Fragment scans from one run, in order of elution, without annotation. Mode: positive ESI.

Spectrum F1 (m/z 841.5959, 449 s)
100.0817   1
224.1486   6
225.1513   1
246.1328   1
305.2341   1
345.2307   1
377.2331   1
459.3027   5
460.3088   1
487.3343   2
488.3403   1
533.2535   2
534.2562   1
586.4080   2
587.4133   1
592.2687   2
593.2762   5
594.2797   2
601.4087   9
602.4110   3
603.4135   1
699.4891   1
728.5068   4
729.5128   2
839.5864   1
839.6282   1
839.7030   1
841.5941   100

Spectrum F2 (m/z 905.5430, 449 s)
224.1469   16
533.2538   8
537.2447   13
538.2540   12
565.2404   16
566.2496   8
567.2126   54
568.2184   20
569.2087   25
570.2189   9
579.2205   14
581.2771   10
593.2746   20
594.2807   11
607.2557   12
625.2646   60
626.2328   38
626.2621   30
627.2383   100
628.2356   41
629.2414   43
630.2404   17
631.2532   16
870.5303   9
885.5584   18
902.5559   24
903.5641   51
905.5419   86

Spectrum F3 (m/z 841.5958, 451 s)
224.1487   7
225.1512   1
246.1317   1
305.2371   1
377.2348   1
459.3046   4
460.3063   1
487.3348   2
488.3404   1
519.3411   1
586.4084   2
587.4053   1
593.2726   1
601.4082   8
602.4114   3
603.4057   1
699.4953   1
728.5092   4
729.5120   2
841.5948   100

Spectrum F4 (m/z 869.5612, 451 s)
224.1506   3
225.1505   2
531.2407   1
533.2521   9
534.2541   5
535.2321   1
591.2603   51
592.2646   36
593.2757   60
594.2761   18
595.2759   4
866.6355   2
867.5415   2
867.6184   2
869.5615   100

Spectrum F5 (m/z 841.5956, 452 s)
224.1479   8
225.1533   1
246.1317   1
305.2349   1
345.2277   1
355.2490   1
377.2318   1
459.3041   6
460.3052   2
487.3352   2
488.3379   1
519.3405   1
586.4054   3
587.4124   1
593.2811   1
601.4078   10
602.4103   4
603.4202   1
699.4954   1
728.5112   4
729.5154   2
730.5141   1
841.5953   100

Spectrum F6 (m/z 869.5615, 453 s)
224.1469   3
531.2397   3
533.2527   12
534.2530   4
535.2585   2
591.2596   46
592.2654   39
593.2733   61
594.2789   22
595.2811   3
866.6220   2
867.5266   1
867.6061   1
869.5614   100

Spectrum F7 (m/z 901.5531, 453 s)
224.1469   14
520.2463   26
521.2516   14
533.2529   26
538.2515   19
548.2741   19
565.2441   23
567.2172   44
581.2743   13
591.2583   16
592.2676   32
593.2749   80
594.2802   33
607.2567   13
625.2662   75
626.2369   29
626.2654   35
627.2374   78
628.2372   23
814.5060   16
867.5373   15
869.5264   49
870.5252   26
883.5355   16
884.5511   15
885.5546   22
886.5516   12
901.5515   100

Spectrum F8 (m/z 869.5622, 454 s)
105.0406   1
224.1487   4
531.2334   2
533.2552   10
534.2590   3
535.2663   1
591.2601   53
592.2656   37
593.2750   55
594.2784   21
595.2830   3
866.6214   2
867.5162   1
867.6077   2
869.5612   100

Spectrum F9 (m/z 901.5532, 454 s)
224.1474   19
520.2451   37
521.2473   15
533.2537   30
537.2457   15
538.2582   32
548.2793   19
565.2437   28
566.2494   11
567.2169   47
568.2188   12
591.2578   17
592.2679   40
593.2736   76
594.2770   36
607.2515   22
624.2596   16
625.2646   100
626.2352   35
626.2653   36
627.2382   92
628.2397   28
814.5039   12
869.5262   47
870.5276   22
885.5536   26
886.5576   16
901.5536   95

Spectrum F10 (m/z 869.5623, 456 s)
224.1483   3
533.2516   8
534.2598   3
591.2580   55
592.2650   31
593.2739   48
594.2758   18
595.2765   3
867.5959   1
869.5616   100

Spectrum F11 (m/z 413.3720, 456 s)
93.0378   6
95.0544   7
97.0356   47
105.0431   9
107.0576   9
109.0367   100
109.0737   8
110.0409   13
121.0386   7
121.0745   6
123.0544   24
123.0910   7
133.0751   5
135.0911   6
137.1057   6
145.0784   6
149.1093   5
159.0971   6
161.1066   9
162.0701   9
163.0870   11
163.1273   10
187.1302   6
193.0657   6
215.1599   6
395.3555   9
411.1929   10
413.3713   58

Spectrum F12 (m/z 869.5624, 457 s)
224.1477   3
531.2340   1
533.2545   6
534.2538   4
591.2604   64
592.2661   38
593.2741   48
594.2781   14
595.2803   3
869.5613   100

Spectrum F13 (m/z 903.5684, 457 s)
224.1482   13
503.2405   10
521.2516   8
537.2470   14
538.2567   31
539.2578   12
565.2419   30
566.2466   15
567.2158   35
568.2166   14
569.2128   9
575.2671   7
581.2775   11
592.2650   7
593.2750   13
607.2533   21
608.2551   9
624.2592   16
625.2657   100
626.2664   43
627.2384   70
628.2394   29
629.2366   16
885.5550   25
886.5621   16
887.5638   6
901.5593   11
903.5666   91

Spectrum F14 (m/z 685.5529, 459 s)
135.0927   3
168.0361   4
276.1121   4
297.2726   3
311.2838   8
322.2970   4
370.2420   3
398.2793   5
406.2194   4
406.3210   3
430.1660   4
432.1696   3
434.2560   4
599.5739   7
600.5211   3
600.5847   3
618.5404   6
646.4780   15
647.4871   8
648.4781   10
650.4778   3
682.4594   6
682.5136   5
682.6430   10
683.4631   7
683.5375   17
683.6368   11
685.5547   100

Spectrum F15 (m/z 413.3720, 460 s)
97.0342   63
97.0702   5
98.0394   7
105.0412   16
109.0363   100
119.0587   6
122.0719   5
123.0539   21
133.0772   9
147.0942   8
159.0951   10
163.0911   5
165.1343   6
173.1119   6
177.1480   7
179.0816   6
185.1129   7
191.1225   6
199.1356   6
201.1426   8
209.0626   7
216.1038   6
283.0980   7
329.3147   10
395.3652   10
413.3717   51

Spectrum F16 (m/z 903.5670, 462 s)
224.1484   12
503.2408   11
521.2562   6
537.2494   16
538.2545   32
539.2604   11
565.2412   29
566.2480   11
567.2145   34
568.2173   9
569.2109   6
581.2744   10
592.2612   5
593.2747   16
594.2783   7
607.2550   15
608.2594   6
624.2592   10
625.2653   100
626.2667   36
627.2379   57
628.2398   22
629.2341   16
630.2391   6
885.5577   23
886.5579   15
901.5629   7
903.5688   85

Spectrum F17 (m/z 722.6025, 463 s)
104.0331   9
105.0409   15
109.0721   2
149.1069   1
165.1056   2
187.0900   1
335.1729   2
380.1739   2
380.2118   2
438.2601   2
456.3246   2
457.3424   2
599.5746   4
600.5274   6
602.5255   2
670.4835   2
685.4394   3
686.4373   2
706.4583   2
718.6514   2
719.4710   2
719.5503   4
719.6550   21
720.4207   4
720.5123   4
720.6017   6
720.6594   17
722.6044   100

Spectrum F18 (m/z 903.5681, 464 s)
224.1478   18
520.2449   9
521.2498   8
537.2468   13
538.2532   24
565.2429   20
566.2487   8
567.2152   60
568.2178   14
569.2156   14
591.2585   16
592.2679   16
593.2759   34
594.2773   13
607.2554   14
624.2642   10
625.2637   82
626.2288   35
626.2596   28
627.2373   100
628.2375   35
629.2360   32
630.2373   9
631.2527   8
885.5560   21
886.5594   11
901.5554   16
903.5664   80

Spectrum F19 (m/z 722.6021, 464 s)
104.0332   12
105.0408   15
123.0895   1
364.3947   1
380.2083   4
381.2119   2
382.2048   2
393.2152   1
418.1826   2
453.2008   2
599.5705   3
600.5317   4
601.5297   2
602.5241   2
670.4741   2
685.4341   1
706.4542   2
718.6494   1
719.4879   4
719.5328   3
719.5842   2
719.6554   13
720.4175   4
720.4677   2
720.5151   3
720.5796   7
720.6649   15
722.6027   100

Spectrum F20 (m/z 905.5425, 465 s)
224.1501   13
537.2382   11
538.2554   15
565.2439   22
567.2133   43
568.2166   12
569.2123   17
591.2574   12
592.2623   12
593.2742   14
607.2516   10
608.2574   8
613.2411   9
624.2626   9
625.2656   60
626.2296   28
626.2642   21
627.2371   100
628.2383   36
629.2353   37
630.2388   11
631.2526   35
632.2573   8
885.5549   14
886.5627   10
902.5827   8
903.5663   55
905.5417   73

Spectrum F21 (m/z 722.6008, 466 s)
104.0336   7
105.0414   15
106.0443   2
145.0790   1
380.2132   3
382.2113   3
393.2104   2
414.3656   2
420.1864   2
599.5798   2
600.5280   3
601.5261   4
602.5278   3
641.4734   2
670.4764   3
671.4855   1
685.4341   2
706.4678   2
719.4556   2
719.5005   2
719.5640   5
719.6512   19
720.4337   2
720.4941   2
720.5580   5
720.6115   5
720.6634   13
722.6021   100

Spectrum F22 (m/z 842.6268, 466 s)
197.0483   1
210.1324   1
224.1480   9
225.1517   2
237.0977   1
248.1090   1
262.1294   11
263.1290   2
324.1687   1
376.2009   8
377.2074   2
447.3053   2
503.3138   2
602.4475   3
603.4402   2
609.2688   1
616.3882   6
617.3588   1
617.4036   4
687.4874   1
729.5540   2
730.5439   1
731.5457   1
839.5913   1
839.6331   1
839.7272   1
840.6122   2
842.6266   100

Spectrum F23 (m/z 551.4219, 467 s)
95.0561   39
105.0417   58
107.0569   50
109.0731   48
119.0581   93
121.0742   49
123.0899   40
133.0409   72
133.0767   84
139.0876   41
143.0607   51
145.0777   100
147.0949   54
157.0789   81
159.0950   61
169.0804   53
171.0959   72
173.1116   69
175.1271   41
177.1422   37
183.0959   50
185.1138   64
197.1158   62
199.1288   49
203.1254   41
205.1410   68
209.1151   48
459.3568   62

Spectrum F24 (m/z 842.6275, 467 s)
224.1458   4
252.1102   1
262.1301   6
263.1347   2
265.1377   1
376.2031   6
377.2161   2
447.3034   3
474.2875   2
488.3673   1
503.3075   5
504.3168   1
574.4052   2
602.3853   2
602.4340   3
603.4387   2
616.3940   6
617.3934   1
687.4935   1
688.5070   1
729.5415   3
730.5627   1
839.5848   1
839.6929   1
840.5044   1
840.6009   1
840.6688   1
842.6266   100

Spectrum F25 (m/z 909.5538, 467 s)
224.1475   19
225.1522   5
537.2271   22
538.2336   6
555.2332   22
567.2151   36
568.2154   31
569.2158   28
570.2158   13
581.2154   14
582.2162   7
587.2604   18
613.2427   21
614.2417   6
626.2290   23
627.2367   92
628.2380   72
629.2357   77
630.2382   23
631.2523   100
632.2545   35
633.2585   9
905.5390   30
906.5442   67
906.6627   26
907.5394   73
907.6603   27
909.5543   77

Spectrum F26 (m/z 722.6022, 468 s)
104.0327   5
105.0409   16
131.0609   2
224.1444   2
256.1759   2
380.2061   2
381.2079   2
382.2088   5
414.3659   2
417.1859   2
418.1872   3
451.1915   2
599.5837   4
600.5283   5
601.5239   3
641.4775   4
670.4824   3
688.4867   2
718.6512   3
719.4646   3
719.5139   3
719.5566   6
719.6504   20
720.4084   3
720.4487   2
720.5932   7
720.6702   12
722.6003   100

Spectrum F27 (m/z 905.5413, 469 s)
224.1474   12
537.2405   14
538.2560   18
555.2330   9
565.2433   18
567.2153   48
568.2184   15
569.2154   15
570.2120   7
591.2618   26
592.2631   25
593.2675   9
607.2510   9
609.2703   8
624.2882   10
625.2669   53
626.2353   36
627.2374   100
628.2378   42
629.2356   32
630.2374   12
631.2513   33
632.2529   9
885.5532   14
886.5551   8
902.5923   11
903.5706   52
905.5401   77

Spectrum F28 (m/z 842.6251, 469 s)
224.1512   5
225.1496   2
262.1294   7
324.1680   1
333.2324   1
376.2008   6
377.2061   1
447.2943   1
448.3111   2
488.3675   2
489.2959   1
490.2950   1
503.3057   4
504.3135   2
574.4023   1
602.4368   5
603.4435   2
604.4499   1
616.3897   5
617.4000   2
688.4937   1
729.5400   3
730.5449   2
839.5795   1
839.6740   1
840.6280   1
840.6672   1
842.6257   100

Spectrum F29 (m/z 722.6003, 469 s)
104.0335   6
105.0410   10
166.1021   1
185.1172   1
195.0792   1
237.0960   1
380.1675   1
380.2101   3
380.3820   2
381.2159   2
382.2093   5
418.1834   3
420.1806   2
599.5748   3
600.5266   3
600.5762   2
641.4749   8
670.4641   1
685.4269   1
688.4886   2
706.4607   1
719.4615   2
719.5298   2
719.6573   16
720.4313   1
720.5892   5
720.6686   10
722.6020   100

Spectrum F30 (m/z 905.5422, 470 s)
224.1471   13
537.2319   11
538.2504   15
555.2372   8
565.2452   19
567.2140   47
568.2156   16
569.2137   19
591.2578   38
592.2621   32
593.2713   9
607.2544   9
623.2845   16
624.2842   13
625.2650   50
626.2303   30
627.2352   100
628.2390   37
629.2354   38
630.2374   16
631.2516   32
632.2552   7
870.5598   8
885.5503   14
886.5573   8
902.5914   15
903.5681   55
905.5414   80

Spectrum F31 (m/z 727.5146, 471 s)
97.0721   1
104.0307   1
105.0416   6
123.0906   1
438.2161   2
440.2155   2
476.1954   2
555.4323   2
557.4430   1
602.5225   2
641.4771   24
641.6205   1
642.4819   10
643.4874   3
670.4758   3
671.5939   1
672.4727   2
685.4368   2
686.4307   2
688.4957   2
706.4539   1
723.6024   4
723.6794   1
724.4607   2
724.5317   3
724.6024   35
725.6047   24
727.5148   100

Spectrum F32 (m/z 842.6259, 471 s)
224.1503   9
262.1302   8
376.2050   3
377.2164   2
489.2899   3
503.3073   4
575.4106   1
602.3771   3
602.4436   3
603.4463   2
616.3940   4
617.3855   2
687.4913   3
729.5297   3
730.5523   2
839.4910   2
839.5463   2
840.5193   1
840.6097   3
840.7115   2
842.6270   100

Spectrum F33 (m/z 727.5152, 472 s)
104.0343   2
105.0420   4
134.0689   1
414.3658   1
438.2143   3
440.2197   1
555.4385   2
557.4383   1
601.5403   1
602.5348   1
603.5295   1
641.4758   23
641.6255   1
642.4752   8
643.4819   2
643.5673   1
670.4752   1
685.4350   2
686.4503   1
688.5024   1
690.5087   1
723.6164   2
724.4790   2
724.6032   31
724.6948   4
725.4739   2
725.6025   16
727.5134   100

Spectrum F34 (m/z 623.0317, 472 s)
287.9332   4
289.9290   8
311.9366   4
329.9490   4
331.9461   13
351.9542   5
379.1635   5
380.1660   4
393.9644   24
413.9700   14
415.9665   10
416.9593   4
455.9821   12
457.9803   6
475.9907   17
477.9848   31
540.0033   81
541.0055   10
558.0167   24
584.4861   11
585.4921   4
619.5942   7
620.3611   7
620.4625   19
620.6095   26
621.4669   8
621.5186   5
623.0307   100

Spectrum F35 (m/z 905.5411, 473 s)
224.1492   11
531.2379   8
537.2308   12
555.2339   10
563.2629   7
565.2424   10
567.2156   43
568.2174   16
569.2128   18
591.2600   32
592.2635   32
593.2687   8
607.2545   7
623.2844   15
624.2815   12
625.2675   40
626.2314   28
627.2343   100
628.2370   44
629.2319   34
630.2373   11
631.2542   38
632.2546   7
885.5496   8
901.5852   8
902.5928   12
903.5677   35
905.5412   75

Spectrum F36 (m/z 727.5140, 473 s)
104.0326   1
105.0408   2
166.9321   1
195.0493   1
237.0609   1
555.4365   2
556.4346   1
602.5268   2
641.4782   23
642.4794   10
643.4860   3
643.5662   1
644.4767   1
670.4814   1
685.4318   3
686.4280   1
688.4872   1
690.4911   1
706.4484   1
723.6047   2
724.3280   1
724.4666   1
724.5381   2
724.6027   21
725.4956   1
725.6062   11
725.6976   2
727.5137   100

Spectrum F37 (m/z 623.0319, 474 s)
269.9214   5
289.9299   6
290.9140   4
310.2300   5
311.9371   4
331.9441   10
351.9505   6
353.9487   6
379.1677   6
393.9633   15
395.9644   4
413.9662   9
415.9677   11
455.9857   15
457.9745   6
475.9900   17
477.9851   32
540.0025   82
541.0072   9
558.0153   26
584.4832   9
585.4910   7
619.5896   8
620.3651   7
620.4670   14
620.6087   26
621.4669   11
623.0314   100

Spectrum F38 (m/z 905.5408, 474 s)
224.1481   15
537.2274   9
555.2339   9
563.2624   9
565.2439   7
567.2165   46
568.2197   18
569.2130   17
581.2220   6
591.2599   29
592.2623   19
593.2646   9
607.2592   9
608.2584   7
613.2383   8
623.2813   10
624.2870   8
625.2673   20
626.2307   30
627.2355   100
628.2368   38
629.2349   35
630.2426   10
631.2517   38
632.2505   12
902.5865   12
903.5673   18
905.5410   65

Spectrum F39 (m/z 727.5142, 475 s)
104.0341   2
105.0409   2
106.0463   1
224.1478   1
237.0572   1
414.3649   1
555.4322   2
556.4412   1
602.5294   1
641.4749   24
642.4795   11
643.4830   2
643.5708   1
670.4755   1
672.4901   1
685.4293   6
686.4443   3
687.4412   1
688.4900   1
690.5287   1
723.6074   3
724.4645   1
724.6024   23
724.6902   2
725.3586   1
725.6015   14
725.6941   2
727.5139   100

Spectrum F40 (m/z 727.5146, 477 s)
104.0331   2
105.0409   7
224.1519   2
237.0618   3
380.3792   1
420.2094   1
555.4329   3
556.4401   2
602.5320   3
603.5287   1
641.4767   25
642.4818   11
643.4803   3
643.5693   2
668.5333   2
670.4732   2
685.4369   50
686.4439   24
687.4421   7
688.4440   1
688.4757   2
723.6008   5
724.4648   2
724.6018   44
724.6942   4
725.4735   2
725.6083   22
727.5134   100

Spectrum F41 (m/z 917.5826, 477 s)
224.1491   7
503.2411   8
521.2500   6
547.2308   4
551.2659   26
552.2719   29
553.2787   6
565.2428   12
566.2502   6
579.2602   41
580.2620   21
581.2669   7
606.2487   9
607.2497   29
608.2618   8
609.2562   5
638.2772   4
639.2803   95
640.2835   34
641.2821   8
643.2678   3
799.5514   11
800.5542   6
858.5771   4
885.5547   37
886.5578   21
887.5646   14
917.5845   100

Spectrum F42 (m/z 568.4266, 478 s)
95.0556   37
105.0425   53
107.0574   63
109.0725   37
119.0581   100
121.0745   70
133.0754   68
143.0616   36
145.0782   78
147.0934   74
157.0784   77
159.0949   64
161.1108   31
165.1054   31
169.0804   31
171.0946   55
173.1116   34
175.1282   41
177.1429   53
183.0966   41
185.1140   44
187.1286   30
197.1142   52
209.1149   47
211.1322   32
444.3702   96
445.3746   41
536.4342   44

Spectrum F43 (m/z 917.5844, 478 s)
224.1483   9
503.2414   10
521.2523   9
522.2576   4
547.2322   3
551.2618   15
552.2705   21
553.2749   10
565.2432   14
566.2455   5
579.2590   45
580.2640   22
581.2660   6
606.2441   6
607.2559   36
608.2616   12
638.2736   4
639.2806   93
640.2854   41
641.2786   9
799.5577   12
800.5563   7
858.5641   4
859.5854   3
885.5552   45
886.5610   30
887.5654   10
917.5812   100

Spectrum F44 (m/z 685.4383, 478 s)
105.0396   1
116.0427   1
119.0593   1
158.0940   1
165.1079   1
168.0344   2
224.1491   1
225.1074   1
225.1472   1
283.2496   1
297.2653   2
311.2831   5
322.3008   1
330.3071   2
398.3583   2
406.3141   1
599.5771   3
600.5276   3
600.5851   1
618.5360   3
682.4820   1
682.5485   3
682.6452   6
683.4328   1
683.5349   4
683.6047   3
683.6383   5
685.4359   100

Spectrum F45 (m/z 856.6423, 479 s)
224.1485   3
237.0974   1
246.1326   1
262.1275   11
263.1290   1
324.1693   1
347.2440   1
376.2024   5
377.2076   1
502.3809   1
503.3032   3
575.2172   1
588.4182   2
590.4307   1
616.3928   7
616.4496   4
617.3998   2
617.4578   3
633.3022   2
701.5118   1
743.5515   2
744.5676   2
745.5759   1
853.5882   1
853.6577   1
854.6157   2
854.7136   1
856.6419   100

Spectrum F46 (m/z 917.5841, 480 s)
224.1481   5
503.2404   9
504.2433   7
521.2555   8
551.2636   6
552.2715   18
553.2722   7
556.4006   4
565.2427   19
566.2469   6
579.2585   47
580.2615   22
581.2663   6
606.2444   11
607.2531   30
608.2584   15
638.2755   4
639.2809   92
640.2843   36
641.2874   11
799.5562   10
800.5674   5
858.5728   5
859.5681   4
885.5574   42
886.5566   33
887.5683   8
917.5840   100

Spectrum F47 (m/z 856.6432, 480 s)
224.1508   3
225.1536   1
246.1344   1
262.1265   7
263.1316   1
264.1381   1
347.2524   1
376.2003   6
377.2080   1
377.2354   1
437.2608   1
461.3223   2
462.3221   1
474.2847   1
502.3786   1
503.3085   5
504.3060   1
588.4273   1
589.4213   1
616.3912   5
616.4526   4
617.3928   3
617.4636   1
702.5137   1
743.5549   2
744.5543   1
854.6149   2
856.6428   100

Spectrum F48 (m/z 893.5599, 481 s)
538.2339   3
539.2401   100
540.2426   37
541.2441   6
583.2314   3
592.2605   5
593.2645   6
609.2693   4
610.2753   6
611.2770   7
612.2765   2
613.2605   2
614.2482   4
615.2563   21
616.2616   9
889.5822   4
890.5792   5
893.5576   23

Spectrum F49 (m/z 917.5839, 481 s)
224.1465   3
480.2466   3
503.2434   7
521.2538   7
547.2299   3
551.2615   5
552.2722   14
553.2766   3
565.2452   17
566.2488   5
579.2599   42
580.2635   22
581.2690   6
606.2516   10
607.2540   32
608.2612   10
638.2739   5
639.2822   82
640.2839   32
641.2896   6
799.5566   8
800.5594   6
858.5700   6
859.5771   3
885.5559   40
886.5611   26
887.5609   11
917.5834   100

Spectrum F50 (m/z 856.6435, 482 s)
224.1480   3
246.1299   1
252.1104   1
262.1279   7
263.1301   1
347.2492   1
376.2012   5
377.2077   1
461.3208   2
502.3820   1
503.3062   4
504.3104   2
588.4271   2
589.4335   1
616.3961   6
616.4500   3
617.4036   1
617.4499   1
618.3932   1
701.5168   1
702.5262   1
743.5602   2
744.5623   1
854.6223   1
856.6420   100

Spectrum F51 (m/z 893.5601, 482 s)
539.2408   100
540.2430   36
541.2470   7
583.2333   4
593.2656   3
609.2684   3
610.2731   6
611.2744   5
614.2522   4
615.2573   21
616.2601   8
889.5741   4
890.5839   4
893.5609   30

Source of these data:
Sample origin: Moorena bouillonii
Instrument: impact HD
Sample: material: cyanobacterial biomass; setting: Guam; latitude and longitude as deposited: 13.44 N, 144.63 E; extract: dichloromethane-methanol (2:1); shrimp association: shrimp
Study: Moorena bouillonii extracts
Tags: Cyanobacterium, Moorena bouillonii
Repository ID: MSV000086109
